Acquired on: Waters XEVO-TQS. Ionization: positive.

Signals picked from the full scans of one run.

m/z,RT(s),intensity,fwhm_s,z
666.144,501,1.6e7,136,-
666.464,501,1.2e7,117,-
754.218,501,1.1e7,82,-
162.161,501,1.1e7,51,-
401.843,501,1.0e7,54,-
578.644,501,1.0e7,51,-
270.162,501,9.3e6,63,-
341.477,501,9.0e6,51,-
750.634,501,8.7e6,47,-
253.261,501,8.0e6,41,-
577.812,504,1.4e7,184,-
446.013,504,1.3e7,193,-
665.760,504,1.2e7,117,-
269.970,504,1.0e7,57,-
665.696,504,9.8e6,51,-
118.433,504,7.2e6,25,-
118.177,507,1.8e7,66,-
149.740,507,1.8e7,92,-
622.298,507,1.6e7,133,-
489.861,507,1.4e7,123,-
118.369,507,1.4e7,54,-
710.310,507,1.3e7,155,-
665.824,507,1.3e7,114,-
754.154,507,1.1e7,85,-
751.082,507,1.1e7,60,-
751.146,507,1.1e7,54,-
798.127,507,1.0e7,51,-
750.762,507,1.0e7,54,-
445.757,507,9.6e6,60,-
534.605,507,9.5e6,70,-
750.890,507,9.4e6,57,-
751.210,507,9.1e6,57,-
710.566,507,9.0e6,54,-
798.191,507,8.5e6,54,-
709.669,507,7.9e6,38,-
584.277,507,7.7e6,28,-
534.029,510,1.7e7,139,-
533.965,510,1.7e7,136,-
174.645,510,1.7e7,16,-
533.837,510,1.7e7,180,-
490.053,510,1.7e7,202,-
622.170,510,1.6e7,146,-
622.234,510,1.6e7,130,-
666.080,510,1.5e7,136,-
665.888,510,1.4e7,123,-
446.141,510,1.3e7,184,-
578.516,510,1.3e7,142,-
402.419,510,1.2e7,63,-
578.580,510,1.1e7,57,-
798.255,510,1.0e7,44,-
754.410,510,9.8e6,47,-
797.935,510,9.8e6,38,-
798.319,510,9.4e6,54,-
534.221,514,2.0e7,133,-
578.004,514,1.8e7,133,-
118.305,514,1.7e7,63,-
577.876,514,1.6e7,130,-
533.901,514,1.6e7,139,-
534.477,514,1.4e7,133,-
117.729,514,1.1e7,57,-
118.113,517,1.8e7,66,-
117.985,517,1.7e7,63,-
622.426,517,1.5e7,136,-
710.118,517,1.4e7,171,-
534.541,517,1.4e7,104,-
117.857,517,1.3e7,63,-
797.999,517,9.2e6,44,-
754.474,517,9.1e6,54,-
489.669,517,8.7e6,66,-
489.989,520,1.6e7,133,-
621.850,520,1.5e7,130,-
710.182,520,1.4e7,155,-
489.797,520,1.3e7,171,-
489.733,520,1.3e7,120,-
446.269,520,1.3e7,130,-
446.205,520,1.3e7,136,-
250.445,520,1.1e7,60,-
709.798,520,1.1e7,41,-
754.282,520,1.1e7,92,-
754.026,520,1.1e7,57,-
710.438,520,1.1e7,63,-
117.665,520,9.8e6,38,-
446.525,520,8.4e6,28,-
534.349,523,2.0e7,136,-
534.413,523,1.6e7,127,-
666.016,523,1.4e7,149,-
621.786,523,1.4e7,139,-
710.054,523,1.4e7,202,-
622.490,523,1.3e7,127,-
709.862,523,1.1e7,187,-
753.834,523,9.2e6,47,-
710.630,523,9.2e6,28,-
162.225,523,8.1e6,32,-
117.921,526,1.5e7,66,-
533.773,526,1.5e7,127,-
666.400,526,1.2e7,120,-
710.502,526,1.1e7,111,-
753.898,526,1.0e7,79,-
753.962,526,1.0e7,57,-
534.157,529,1.8e7,139,-
118.049,529,1.7e7,63,-
118.241,529,1.7e7,66,-
490.181,529,1.6e7,139,-
489.925,529,1.5e7,136,-
117.793,529,1.4e7,60,-
577.748,529,1.3e7,120,-
709.990,529,1.3e7,202,-
710.246,529,1.3e7,174,-
402.291,529,1.2e7,70,-
577.684,533,1.2e7,92,-
490.501,533,1.1e7,120,-
666.656,533,6.9e6,28,-
578.196,536,1.8e7,136,-
666.336,536,1.8e7,130,-
621.978,536,1.7e7,130,-
710.374,536,1.2e7,149,-
446.461,536,1.1e7,60,-
666.528,536,9.6e6,63,-
446.077,542,1.3e7,155,-
709.733,542,1.1e7,57,-
270.226,542,7.8e6,25,-
178.934,545,8.3e6,28,-
268.114,548,1.7e7,92,-
268.178,548,1.5e7,89,-
267.794,548,1.5e7,73,-
270.034,548,1.3e7,63,-
269.906,548,1.2e7,63,-
267.730,552,1.3e7,70,-
179.062,552,9.7e6,25,-
268.242,555,1.2e7,70,-
683.298,558,2.1e7,63,-
687.459,558,1.9e7,16,-
687.523,558,1.9e7,51,-
687.651,558,1.8e7,16,-
687.843,558,1.8e7,13,-
687.971,558,1.8e7,13,-
688.099,558,1.7e7,13,-
687.587,558,1.6e7,22,-
687.715,558,1.5e7,16,-
799.407,561,2.1e7,16,-
799.599,561,1.9e7,13,-
798.447,561,1.7e7,22,-
798.639,564,2.1e7,19,-
798.511,564,2.1e7,19,-
762.347,564,2.1e7,16,-
762.411,564,2.0e7,13,-
799.855,564,2.0e7,13,-
799.663,564,1.9e7,13,-
799.791,564,1.9e7,13,-
799.535,564,1.9e7,13,-
799.343,564,1.8e7,19,-
798.383,564,1.5e7,79,-
516.682,567,1.8e7,35,-
542.606,571,1.9e7,307,-
516.746,571,1.4e7,22,-
570.835,580,2.1e7,47,-
570.899,580,2.1e7,28,-
571.155,580,2.0e7,25,-
571.091,580,1.9e7,22,-
571.283,580,1.8e7,28,-
571.219,580,1.8e7,22,-
571.667,580,1.6e7,16,-
571.603,580,1.6e7,35,-
571.475,583,1.8e7,38,-
570.963,583,1.7e7,35,-
571.731,583,1.3e7,13,-
571.411,586,1.9e7,41,-
571.027,586,1.8e7,32,-
571.539,586,1.8e7,28,-
571.347,586,1.7e7,25,-
569.875,586,1.7e7,16,-
240.522,593,1.2e7,19,-
796.527,612,1.4e7,16,-
796.463,615,1.5e7,16,-
796.271,618,1.5e7,22,-
613.017,621,2.0e7,184,-
388.656,621,1.5e7,32,-
796.207,621,1.4e7,19,-
612.889,624,2.0e7,221,-
613.273,624,1.7e7,54,-
612.697,631,1.9e7,263,-
612.761,634,1.8e7,196,-
537.357,634,1.8e7,146,-
537.549,634,1.7e7,120,-
326.305,634,1.4e7,32,-
612.633,637,2.1e7,221,-
537.485,643,1.7e7,111,-
537.998,646,1.7e7,98,-
538.126,646,1.6e7,108,-
538.061,650,1.6e7,139,-
683.298,650,1.6e7,35,-
516.682,650,1.5e7,25,-
402.419,650,1.4e7,19,-
612.825,653,2.1e7,225,-
538.190,653,1.6e7,85,-
537.869,656,2.0e7,171,-
537.293,656,1.9e7,184,-
537.805,656,1.7e7,136,-
537.742,656,1.7e7,171,-
538.254,656,1.5e7,32,-
